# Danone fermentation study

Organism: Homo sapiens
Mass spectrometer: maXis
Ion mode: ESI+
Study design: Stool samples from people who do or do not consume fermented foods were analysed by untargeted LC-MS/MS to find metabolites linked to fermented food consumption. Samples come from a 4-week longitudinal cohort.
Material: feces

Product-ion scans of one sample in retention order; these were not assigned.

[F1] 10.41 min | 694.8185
99.079|29 115.076|34 117.089|40 157.122|20 337.106|23
380.245|18 385.231|17 690.970|23 691.476|80 691.798|33
692.130|100 692.466|94 692.800|84 693.137|51 694.817|52

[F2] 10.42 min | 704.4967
87.045|6 117.090|8 175.137|9 186.123|12 233.174|7
244.165|8 273.185|14 305.872|6 365.136|100 366.142|14
371.238|6 389.255|10 408.272|6 417.261|7 445.274|7
447.299|9 455.307|6 466.307|8 496.336|7 505.344|10
619.407|8 621.414|9 677.453|6 679.473|12 686.802|12
687.140|13 687.488|8 704.498|19

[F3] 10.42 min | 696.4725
87.044|13 115.077|5 117.095|11 157.120|5 175.133|7
243.161|6 247.829|12 302.206|5 311.292|5 325.211|5
353.897|8 417.267|6 438.282|13 467.316|7 467.820|6
525.359|6 559.510|9 583.412|7 612.412|6 661.454|5
681.451|9 692.792|8 693.125|8 693.460|9 693.811|6
694.484|10 694.816|13 696.472|100

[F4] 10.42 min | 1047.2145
87.042|6 157.122|5 200.911|5 383.264|4 399.241|3
563.370|4 622.414|3 661.485|3 679.462|3 795.527|3
853.581|3 884.586|3 960.136|4 967.630|4 988.682|3
1018.713|10 1019.209|12 1019.692|5 1020.210|3 1023.691|9
1024.708|4 1025.706|3 1043.722|4 1043.770|3 1044.247|16
1044.745|14 1045.238|18 1047.217|100

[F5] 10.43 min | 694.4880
87.044|22 101.094|21 115.070|22 117.092|20 175.139|16
176.133|16 229.146|17 248.167|20 273.184|17 315.206|18
322.215|16 324.870|15 427.281|15 437.780|16 496.843|19
545.375|17 559.513|30 561.372|17 679.468|19 690.791|16
691.461|92 691.806|15 692.139|73 692.463|100 692.813|28
694.479|45

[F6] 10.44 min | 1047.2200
87.044|8 117.090|8 157.121|3 175.129|4 203.125|3
303.294|3 621.432|3 679.458|3 853.530|3 911.616|4
990.674|3 995.186|4 1018.708|6 1019.213|9 1019.722|8
1023.687|5 1024.213|4 1024.700|3 1025.723|3 1043.244|3
1043.298|3 1044.253|11 1044.726|9 1044.997|4 1045.245|16
1045.399|3 1045.631|3 1047.216|100

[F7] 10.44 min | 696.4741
81.030|5 87.044|9 97.064|4 99.079|4 115.074|5
157.121|6 175.130|7 227.810|5 229.151|6 273.193|5
286.868|6 287.186|6 305.872|6 379.234|5 389.256|6
394.247|6 423.771|4 438.281|5 505.339|4 559.521|10
560.521|5 612.447|4 679.450|6 692.818|5 694.505|10
694.802|4 694.970|4 696.472|100

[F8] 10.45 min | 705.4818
81.028|4 87.043|12 99.076|4 101.094|4 115.074|3
117.091|9 157.121|3 233.174|4 273.185|3 305.868|5
345.232|3 365.137|51 366.143|12 389.250|6 437.281|3
447.298|5 505.332|4 525.347|3 563.379|5 621.419|4
679.460|4 686.807|9 687.140|5 687.476|4 699.175|3
703.715|3 703.820|10 705.478|100

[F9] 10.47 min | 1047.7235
87.042|6 99.079|5 115.072|2 157.119|2 203.128|3
313.199|2 389.249|2 534.379|2 598.839|2 621.419|2
687.124|2 719.491|2 737.508|2 738.510|3 795.533|2
1018.682|2 1019.733|2 1023.683|3 1024.194|7 1024.713|4
1025.706|2 1044.226|10 1044.669|5 1044.738|13 1045.242|15
1045.424|2 1045.752|9 1047.729|100

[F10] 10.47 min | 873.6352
87.042|3 224.171|2 242.284|2 295.849|2 309.280|4
337.105|7 533.251|2 557.744|2 559.519|100 560.521|31
561.525|12 687.136|2 783.864|3 808.515|2 844.902|3
853.603|2 869.334|2 869.612|4 870.116|6 870.624|5
871.125|2 871.601|5

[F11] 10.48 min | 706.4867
81.031|3 87.043|4 99.077|2 115.075|3 117.090|4
186.125|5 244.165|2 305.870|3 363.916|3 365.137|26
366.141|5 371.241|2 389.253|3 438.289|3 447.292|3
496.328|3 505.341|4 563.382|2 621.422|4 622.429|2
679.458|4 687.141|3 698.832|3 703.807|3 704.156|6
704.494|7 704.837|8 706.488|100

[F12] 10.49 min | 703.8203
81.030|16 87.042|24 99.077|22 115.075|26 117.090|24
157.123|18 175.133|15 186.124|13 200.123|19 233.174|19
244.166|23 267.177|19 273.186|14 306.209|15 313.201|12
365.139|100 409.269|12 417.249|13 438.288|27 447.292|27
505.337|18 621.421|15 679.476|22 702.173|12 703.819|20

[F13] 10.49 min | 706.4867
81.030|2 87.043|3 99.078|3 117.090|2 175.136|3
186.124|2 215.147|2 233.174|2 244.167|2 247.828|2
267.181|2 305.877|3 363.917|2 365.136|14 366.140|4
409.269|2 447.298|3 525.358|2 563.378|2 621.422|2
679.456|2 698.824|2 699.153|2 703.822|4 704.157|6
704.492|7 704.832|7 706.487|100

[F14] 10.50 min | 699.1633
81.033|19 87.043|35 117.091|59 175.133|30 233.175|31
247.829|17 313.200|20 371.241|17 380.255|23 389.250|16
409.272|30 438.293|26 447.291|17 495.327|21 496.336|25
503.320|16 525.354|18 559.518|65 560.520|39 564.390|21
621.415|25 695.480|21 696.138|100 696.473|68 696.801|50
697.134|19 697.471|20 697.501|18

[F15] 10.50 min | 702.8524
81.028|27 87.043|65 115.075|30 117.090|79 175.133|42
186.123|32 233.177|45 247.829|33 267.176|31 273.187|28
286.859|29 305.873|41 365.134|100 371.243|26 380.245|35
389.250|26 409.269|38 438.290|39 447.295|49 467.312|42
496.333|40 525.355|34 563.374|33 621.419|28 679.464|39
680.464|27 699.462|47 699.986|31

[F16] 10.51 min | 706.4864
81.030|2 87.043|3 117.090|3 157.121|2 175.132|2
206.139|2 215.147|3 233.176|3 244.164|2 247.834|2
267.178|2 365.138|12 366.141|3 389.254|2 409.268|2
438.292|2 447.295|3 496.333|3 505.336|2 563.376|2
621.414|2 679.460|3 699.493|2 703.824|3 704.157|4
704.500|7 704.838|10 706.487|100

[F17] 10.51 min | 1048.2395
87.044|4 117.088|1 157.095|1 261.170|1 331.216|2
371.245|2 389.257|1 505.339|2 563.370|2 679.472|2
737.501|3 738.513|2 795.544|3 853.583|2 854.591|2
911.648|2 1019.223|2 1023.702|2 1024.212|2 1024.717|2
1044.240|5 1044.720|5 1045.255|15 1045.757|15 1046.257|9
1046.591|3 1046.715|44 1048.232|100

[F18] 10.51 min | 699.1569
87.042|35 99.079|29 101.094|27 117.089|46 157.124|20
175.135|21 186.125|24 233.175|21 380.249|27 387.241|23
389.247|24 409.273|40 438.292|36 447.291|51 467.316|40
505.340|26 525.352|21 560.520|23 563.375|33 603.409|26
621.418|37 679.459|40 695.485|22 696.140|54 696.475|100
696.808|59 697.139|34 697.475|19

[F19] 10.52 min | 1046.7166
87.043|11 99.079|4 115.073|2 157.122|7 233.181|4
417.248|3 447.291|4 505.342|5 563.381|2 621.419|4
622.426|5 679.461|5 680.469|4 737.499|4 795.547|5
853.587|6 854.592|3 911.634|5 912.634|3 969.672|3
1023.730|4 1024.212|6 1027.723|3 1042.767|3 1043.277|2
1044.233|23 1044.733|24 1046.712|100

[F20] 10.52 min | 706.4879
87.044|2 99.078|2 117.090|3 186.125|2 244.163|2
247.829|2 267.177|2 305.871|3 344.899|2 365.136|8
366.140|2 389.254|3 409.265|2 438.292|2 447.297|2
467.312|2 496.330|2 496.839|2 505.337|2 563.377|2
621.421|3 679.464|2 699.159|2 703.825|2 704.156|3
704.498|6 704.837|5 706.488|100

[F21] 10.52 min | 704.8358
81.032|16 87.042|40 99.079|26 115.073|16 117.091|33
157.122|24 175.132|19 233.175|17 247.830|15 267.181|19
305.872|16 325.225|14 331.213|16 365.137|100 366.137|14
380.242|14 389.253|24 409.269|32 447.297|35 467.310|26
496.334|19 505.333|24 525.348|14 563.379|29 564.375|16
621.419|31 679.463|29 704.834|73

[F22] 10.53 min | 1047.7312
81.029|1 87.042|2 117.091|2 157.121|1 175.134|3
505.345|2 563.371|2 621.438|2 679.470|2 737.514|3
795.540|2 853.581|3 911.628|3 912.642|2 969.674|2
1023.692|2 1024.209|3 1024.712|2 1027.734|2 1043.277|1
1044.231|5 1044.736|8 1045.124|1 1045.246|9 1045.761|10
1046.109|2 1046.186|1 1047.731|100

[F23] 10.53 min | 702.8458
81.030|39 87.042|44 99.081|46 117.090|100 175.133|47
186.123|38 215.144|34 247.832|39 267.177|52 286.858|39
302.211|31 305.871|51 306.206|54 325.221|73 365.138|66
380.252|40 389.251|49 409.268|48 438.290|65 447.295|68
467.317|36 496.330|59 496.834|34 563.371|65 621.420|68
679.459|70 699.485|90 699.981|46

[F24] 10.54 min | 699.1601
87.044|31 99.080|51 117.089|81 157.120|34 175.135|48
186.125|48 215.141|45 233.180|58 244.166|39 247.828|45
267.181|100 273.189|47 305.871|52 351.226|34 380.249|32
409.273|56 438.291|71 447.296|74 467.306|53 496.335|38
505.332|68 525.857|39 563.372|64 621.422|73 679.454|61
696.139|74 696.475|38 696.800|32

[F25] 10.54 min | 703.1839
81.031|38 87.043|56 99.080|55 117.089|100 186.124|48
215.149|34 233.176|48 247.831|45 267.177|36 305.875|58
306.206|35 325.218|51 365.139|86 380.248|33 389.250|63
409.271|53 438.291|34 438.788|33 447.294|78 467.317|50
496.331|59 505.336|55 525.353|40 563.380|60 621.421|63
679.465|70 680.462|40 699.991|43

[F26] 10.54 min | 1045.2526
87.043|27 99.079|15 157.122|11 186.124|14 233.172|11
313.203|13 389.253|14 447.293|13 505.337|11 506.342|10
563.386|22 621.419|27 622.417|11 679.465|22 737.500|25
738.508|16 795.550|32 796.549|12 853.604|29 854.595|16
911.625|14 969.675|11 970.676|11 1024.197|17 1024.693|10
1042.768|15 1043.735|11 1045.262|100

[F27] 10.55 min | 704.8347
87.043|29 99.079|30 101.095|25 117.090|57 157.124|31
175.133|30 186.123|25 247.831|52 267.176|27 302.206|23
325.219|35 363.914|21 364.252|23 365.137|100 380.254|23
389.251|35 409.267|34 438.290|33 447.292|25 467.310|43
496.329|24 505.338|41 525.355|28 563.377|31 621.418|43
679.460|39 699.155|32 704.835|100

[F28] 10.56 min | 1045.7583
87.043|52 99.081|16 117.090|11 175.131|19 186.125|15
233.170|11 445.278|12 447.308|12 505.332|26 563.379|15
564.379|19 621.424|32 622.440|15 679.461|24 706.498|10
737.511|27 738.499|10 795.549|32 796.551|15 853.594|40
911.630|11 969.677|15 1024.191|13 1024.701|11 1029.730|12
1043.285|13 1044.225|52 1045.756|100

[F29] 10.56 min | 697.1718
87.043|48 99.078|60 115.075|28 117.090|100 215.145|49
247.825|50 313.205|48 351.224|39 380.246|61 389.256|45
409.274|29 429.279|31 438.292|55 438.793|44 447.292|40
467.303|32 467.811|26 496.334|74 496.830|28 505.336|42
525.346|23 525.851|32 583.892|24 603.401|31 621.412|29
622.413|24 679.463|28 695.478|43

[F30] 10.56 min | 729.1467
87.040|4 302.713|3 338.103|4 341.054|4 543.381|3
685.325|3 685.436|100 686.442|48 687.440|7 701.245|3
705.474|5 705.808|8 706.153|52 706.491|47 706.753|3
706.824|26 707.152|17 707.391|3 707.488|3 725.435|4
725.494|12 725.598|10 725.845|13 726.159|4 726.469|4
726.596|11 727.414|4 727.477|23
